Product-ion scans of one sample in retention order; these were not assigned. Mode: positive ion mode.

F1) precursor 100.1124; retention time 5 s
m/z (Th)	relative abundance
53.039	3.9
55.055	100.0
83.083	76.0
100.109	68.7

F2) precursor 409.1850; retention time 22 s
m/z (Th)	relative abundance
112.896	38.0
114.894	46.6
136.941	22.2
138.939	5.8
212.870	21.0
212.972	18.0
234.919	11.2
268.838	6.7
276.908	6.7
292.998	10.7
308.851	17.8
310.846	100.0
310.950	7.2
409.182	46.3

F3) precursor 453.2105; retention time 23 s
m/z (Th)	relative abundance
112.894	10.0
114.892	39.3
136.936	15.1
270.822	11.0
272.825	12.2
294.871	39.1
294.998	16.5
354.970	30.8
370.848	11.2
370.901	28.3
371.018	19.2
392.985	12.4
393.073	9.9
453.212	100.0

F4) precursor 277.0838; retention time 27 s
m/z (Th)	relative abundance
94.935	1.6
96.933	3.2
98.975	2.4
112.895	23.0
136.942	4.7
178.931	1.1
277.084	100.0

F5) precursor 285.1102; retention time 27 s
m/z (Th)	relative abundance
104.988	1.2
112.895	1.3
120.966	12.9
172.096	1.2
198.104	1.7
202.969	25.8
243.111	3.2
285.109	100.0

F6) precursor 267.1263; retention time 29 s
m/z (Th)	relative abundance
98.983	61.5
121.064	22.7
147.074	100.0
207.115	89.0

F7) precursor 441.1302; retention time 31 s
m/z (Th)	relative abundance
112.897	24.3
126.127	20.5
283.054	100.0
377.184	14.8
380.890	35.7
380.923	35.7
396.960	45.5
396.991	36.4

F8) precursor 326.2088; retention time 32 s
m/z (Th)	relative abundance
88.076	3.1
88.114	3.5
100.116	2.6
111.044	1.0
128.062	0.9
208.181	1.3
219.082	2.4
266.143	6.3
266.155	2.1
267.073	1.5
268.140	1.1
291.181	1.2
309.141	2.9
326.210	100.0

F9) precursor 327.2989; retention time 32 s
m/z (Th)	relative abundance
83.089	9.7
98.985	100.0
100.113	68.5
101.112	7.3
152.062	18.4
174.992	69.1
215.029	10.9
228.097	10.0
233.035	7.3
251.002	61.1
251.049	6.6
267.074	6.8
267.100	6.3
327.303	50.3

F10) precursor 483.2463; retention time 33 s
m/z (Th)	relative abundance
97.074	8.9
97.084	4.4
319.105	12.1
383.972	44.2
409.164	9.1
423.099	18.6
423.142	9.3
425.141	100.0
425.174	9.3
430.350	9.4
448.340	4.8
483.251	90.9

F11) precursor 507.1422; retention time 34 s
m/z (Th)	relative abundance
409.174	6.0
425.137	100.0
443.909	6.2
443.934	3.1
507.146	6.6

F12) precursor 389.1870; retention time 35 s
m/z (Th)	relative abundance
59.061	3.1
69.031	3.2
74.095	1.9
105.070	24.2
106.073	16.0
121.063	5.5
122.074	1.8
147.066	2.0
263.022	6.0
301.009	2.9
331.042	4.4
344.997	3.1
345.025	6.9
389.186	100.0

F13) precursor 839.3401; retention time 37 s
m/z (Th)	relative abundance
425.136	29.2
453.168	100.0
839.340	15.7

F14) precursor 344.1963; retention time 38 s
m/z (Th)	relative abundance
59.063	24.9
98.985	69.9
152.061	7.1
153.072	10.7
174.994	34.0
201.054	13.3
215.025	14.3
233.029	5.6
251.001	39.4
286.148	22.9
300.029	5.5
309.246	6.7
327.008	100.0
327.079	93.6

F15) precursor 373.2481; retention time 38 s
m/z (Th)	relative abundance
59.062	19.9
88.113	31.7
115.053	4.1
119.047	1.9
135.045	6.8
143.050	2.7
171.048	3.8
173.062	2.1
201.054	37.3
271.953	2.1
286.144	100.0
312.008	2.3
313.063	1.7
373.248	27.2

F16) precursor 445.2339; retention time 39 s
m/z (Th)	relative abundance
59.063	23.4
157.101	6.1
185.126	1.1
253.192	6.4
265.115	6.6
271.205	33.6
302.027	6.3
346.021	26.6
384.982	15.8
445.236	100.0

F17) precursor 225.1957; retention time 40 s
m/z (Th)	relative abundance
77.044	2.5
83.084	7.8
113.031	12.2
165.004	22.1
165.049	14.7
183.071	11.7
197.104	12.1
225.198	100.0

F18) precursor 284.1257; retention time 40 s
m/z (Th)	relative abundance
88.114	3.8
135.045	46.8
143.045	28.9
171.041	21.1
201.056	100.0

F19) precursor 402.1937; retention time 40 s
m/z (Th)	relative abundance
88.076	84.0
88.114	96.7
100.113	5.0
402.189	100.0

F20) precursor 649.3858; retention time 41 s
m/z (Th)	relative abundance
86.099	3.6
235.182	100.0
255.116	1.2
299.133	2.6
337.106	6.5
338.107	2.1
353.083	2.8
453.165	6.4
514.309	3.4
589.122	1.8
589.231	3.6
649.384	20.7

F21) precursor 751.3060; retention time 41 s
m/z (Th)	relative abundance
337.108	11.3
437.195	100.0
437.228	1.2
751.303	14.4

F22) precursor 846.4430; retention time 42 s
m/z (Th)	relative abundance
119.085	9.9
135.077	5.1
281.139	10.4
383.977	1.6
415.212	100.0
415.248	3.3
432.238	52.0
846.451	28.6

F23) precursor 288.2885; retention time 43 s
m/z (Th)	relative abundance
105.033	4.2
149.061	24.1
202.058	5.0
203.061	5.1
214.254	4.0
221.155	4.8
235.206	6.4
239.166	5.8
253.180	5.0
253.218	26.3
271.135	5.0
271.189	8.3
271.229	9.3
288.290	100.0

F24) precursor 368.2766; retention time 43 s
m/z (Th)	relative abundance
85.029	7.2
100.115	3.2
164.960	15.3
205.985	4.0
236.032	12.0
269.125	2.7
278.005	54.1
280.019	6.2
307.983	8.7
309.206	3.6
321.995	31.0
324.004	14.8
333.207	5.3
368.279	100.0

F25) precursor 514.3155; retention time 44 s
m/z (Th)	relative abundance
83.087	2.1
100.113	19.0
119.086	10.6
135.080	2.5
281.138	2.0
295.123	0.6
303.120	0.6
415.212	23.4
512.687	0.6
514.317	100.0

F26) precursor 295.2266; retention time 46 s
m/z (Th)	relative abundance
130.898	13.7
135.111	10.5
136.939	13.2
151.110	9.7
165.019	15.9
165.127	7.7
196.138	8.4
199.028	11.1
212.034	8.7
212.050	8.7
222.121	14.0
277.216	43.8
278.194	11.3
295.224	100.0

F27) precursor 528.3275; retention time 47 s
m/z (Th)	relative abundance
88.074	3.3
100.113	18.0
119.091	4.9
230.251	10.0
405.946	30.9
423.845	2.9
429.232	13.3
457.375	9.1
466.009	4.6
467.975	3.1
468.124	3.1
493.381	25.0
511.385	4.8
528.332	100.0

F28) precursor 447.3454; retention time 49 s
m/z (Th)	relative abundance
255.219	15.7
275.232	16.3
327.165	17.8
346.021	34.4
364.214	32.9
365.033	14.1
365.138	100.0
383.334	19.3
387.107	19.4
387.130	14.5
387.191	38.8
401.343	14.8
411.338	15.0
429.341	89.3

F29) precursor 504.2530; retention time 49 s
m/z (Th)	relative abundance
100.113	11.3
119.078	2.5
228.273	3.5
253.976	15.0
293.232	3.9
383.969	77.2
405.953	3.1
424.333	3.2
424.371	6.3
443.986	100.0
444.170	6.5
469.328	3.3
487.345	6.8
504.257	47.5

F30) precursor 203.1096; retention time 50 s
m/z (Th)	relative abundance
82.999	64.0
101.010	39.4
101.955	4.2
143.017	8.6
143.055	100.0
161.970	21.0

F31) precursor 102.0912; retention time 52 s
m/z (Th)	relative abundance
57.073	0.9
58.069	7.9
60.048	86.7
60.083	13.6
74.098	6.6
102.094	100.0

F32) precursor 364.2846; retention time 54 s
m/z (Th)	relative abundance
88.076	34.6
88.114	100.0
91.057	16.4
100.115	3.9
167.031	4.3
181.101	15.0
186.989	4.6
239.067	6.9
241.013	3.5
263.128	5.4
347.015	32.1
347.122	8.3
347.159	8.3
364.288	76.4

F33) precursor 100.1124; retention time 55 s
m/z (Th)	relative abundance
53.042	4.5
55.058	100.0
83.088	72.9
100.114	65.5

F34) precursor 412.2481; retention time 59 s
m/z (Th)	relative abundance
55.056	2.7
83.086	11.3
100.113	100.0
313.144	1.6
412.248	77.2

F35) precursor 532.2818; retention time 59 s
m/z (Th)	relative abundance
100.114	16.9
149.074	25.6
162.071	2.4
282.110	4.7
282.123	4.7
297.150	33.3
433.174	3.9
433.193	5.8
515.342	4.2
515.369	6.4
532.284	100.0

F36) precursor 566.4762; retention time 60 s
m/z (Th)	relative abundance
100.112	30.8
104.108	3.0
184.070	8.2
254.285	23.2
373.313	5.0
391.152	5.1
467.296	9.7
467.374	4.2
506.244	15.4
506.267	6.5
506.351	4.3
531.365	4.4
549.399	6.0
566.479	100.0

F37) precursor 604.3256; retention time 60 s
m/z (Th)	relative abundance
100.110	16.1
105.074	2.5
385.162	4.7
505.221	14.4
544.198	11.2
604.326	100.0

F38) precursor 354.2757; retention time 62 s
m/z (Th)	relative abundance
87.044	1.6
88.076	20.4
88.113	100.0
98.985	7.4
155.046	3.5
211.111	5.5
251.002	3.0
267.172	9.9
337.234	1.1
354.276	49.9

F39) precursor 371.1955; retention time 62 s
m/z (Th)	relative abundance
58.888	2.2
59.063	100.0
268.266	7.1
289.153	21.7
354.013	1.4

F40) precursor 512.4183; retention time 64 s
m/z (Th)	relative abundance
104.108	14.0
184.072	44.2
327.203	11.5
363.282	14.6
407.269	7.7
409.295	25.8
441.374	8.0
459.302	8.2
459.363	10.9
468.357	100.0
477.393	8.3
477.416	8.3
494.333	18.4
512.423	78.0

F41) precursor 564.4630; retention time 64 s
m/z (Th)	relative abundance
100.114	27.0
104.110	6.1
133.082	5.6
146.983	6.6
251.197	7.1
269.175	8.9
504.307	11.3
505.230	76.6
505.328	7.7
528.313	12.0
529.424	10.0
546.419	7.6
547.220	6.3
564.456	100.0

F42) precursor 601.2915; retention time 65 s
m/z (Th)	relative abundance
289.149	6.2
335.127	100.0
457.228	3.1
484.312	3.2
516.299	12.7
601.292	37.1

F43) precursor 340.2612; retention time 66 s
m/z (Th)	relative abundance
74.098	100.0
99.981	8.1
155.037	6.7
239.161	4.2
323.196	19.3
340.261	68.0

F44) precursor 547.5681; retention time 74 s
m/z (Th)	relative abundance
184.073	1.7
186.077	1.3
256.300	100.0
529.336	1.6
547.569	39.5

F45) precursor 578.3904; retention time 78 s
m/z (Th)	relative abundance
104.108	2.3
184.073	12.0
502.328	6.1
520.338	100.0
578.391	12.4

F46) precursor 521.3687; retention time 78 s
m/z (Th)	relative abundance
86.098	4.7
104.108	19.0
105.111	6.1
124.999	6.1
166.064	2.4
184.073	100.0
185.076	31.6
338.278	5.0
444.261	2.3
503.332	46.9
519.682	2.9

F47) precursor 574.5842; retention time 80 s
m/z (Th)	relative abundance
100.114	2.0
184.073	17.8
185.075	8.6
186.081	5.6
256.300	100.0
257.305	5.7
258.307	2.4
475.332	1.6
521.418	1.3
557.441	5.4
574.587	38.9

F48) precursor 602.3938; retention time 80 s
m/z (Th)	relative abundance
104.107	4.3
125.001	1.0
184.073	10.5
439.205	1.5
483.249	1.7
486.269	1.9
486.290	1.1
503.292	2.2
526.331	3.7
542.316	3.9
542.617	1.1
544.339	100.0
602.390	11.1

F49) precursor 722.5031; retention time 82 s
m/z (Th)	relative abundance
133.090	1.6
184.073	2.7
247.205	0.9
256.313	1.6
291.229	2.4
335.258	0.9
558.291	1.5
617.177	3.5
661.456	1.0
662.293	3.3
686.407	1.0
704.405	2.3
705.477	12.9
722.504	100.0

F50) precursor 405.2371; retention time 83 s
m/z (Th)	relative abundance
129.017	38.0
131.023	34.3
139.005	41.7
140.008	36.4
157.017	31.6
185.081	55.5
186.084	58.5
187.087	51.3
260.154	27.4
261.159	43.8
275.099	37.2
331.163	77.6
363.228	48.1
405.236	100.0

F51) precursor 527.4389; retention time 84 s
m/z (Th)	relative abundance
59.064	29.4
104.111	7.7
240.099	6.9
338.279	6.2
355.292	4.7
386.274	54.9
424.246	6.9
455.174	11.9
467.283	10.9
468.284	27.2
497.765	5.6
502.300	5.6
509.288	37.8
527.445	100.0

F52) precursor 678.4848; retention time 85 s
m/z (Th)	relative abundance
133.087	1.4
177.112	1.4
247.204	1.2
291.238	1.5
559.176	2.8
616.187	1.9
616.277	2.5
617.180	12.7
618.185	100.0
618.248	1.9
618.308	1.6
661.452	6.5
678.480	49.4

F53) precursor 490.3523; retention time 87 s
m/z (Th)	relative abundance
70.066	4.3
88.077	86.5
88.113	100.0
100.115	1.4
185.081	1.2
403.218	3.5
431.170	1.4
473.349	1.4
488.718	1.4

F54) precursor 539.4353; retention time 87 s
m/z (Th)	relative abundance
319.194	4.3
391.127	4.8
391.149	4.4
391.357	17.3
441.195	10.0
457.399	6.4
479.172	4.5
485.399	4.3
503.410	31.8
504.418	10.2
521.339	5.3
521.420	100.0
522.432	10.6
539.428	32.2

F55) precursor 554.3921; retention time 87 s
m/z (Th)	relative abundance
104.108	1.2
184.073	34.3
478.326	3.6
496.339	100.0
554.394	13.3

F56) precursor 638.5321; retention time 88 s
m/z (Th)	relative abundance
100.113	24.2
184.074	5.7
425.219	2.3
478.256	2.4
518.331	2.6
521.424	3.8
534.287	12.7
577.365	2.7
578.377	9.5
580.354	3.8
594.353	1.4
603.432	2.2
603.465	1.8
638.536	100.0

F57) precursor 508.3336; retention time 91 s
m/z (Th)	relative abundance
104.109	16.5
105.115	2.8
184.072	45.1
366.205	15.4
426.215	38.9
479.313	5.9
490.335	41.7
497.327	6.0
497.363	12.0
498.338	18.0
508.327	100.0

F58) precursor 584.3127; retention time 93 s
m/z (Th)	relative abundance
104.111	4.7
184.075	4.4
345.219	1.3
421.229	9.6
479.335	1.2
496.340	11.6
497.339	26.9
518.330	1.2
524.329	5.0
525.243	16.5
528.291	3.1
531.448	3.4
567.467	2.9
584.309	100.0

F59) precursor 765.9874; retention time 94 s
m/z (Th)	relative abundance
104.108	1.9
256.304	2.5
459.247	31.4
459.291	2.0
518.287	2.2
518.323	100.0
519.331	5.0
519.340	4.3
765.980	27.1

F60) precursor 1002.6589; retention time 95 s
m/z (Th)	relative abundance
104.109	0.6
459.246	0.9
478.338	1.0
496.344	6.8
518.325	3.5
534.295	2.6
755.001	1.3
910.548	1.1
991.672	17.1
992.664	0.6
999.441	0.5
1002.658	100.0

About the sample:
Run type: pooled QC
Method: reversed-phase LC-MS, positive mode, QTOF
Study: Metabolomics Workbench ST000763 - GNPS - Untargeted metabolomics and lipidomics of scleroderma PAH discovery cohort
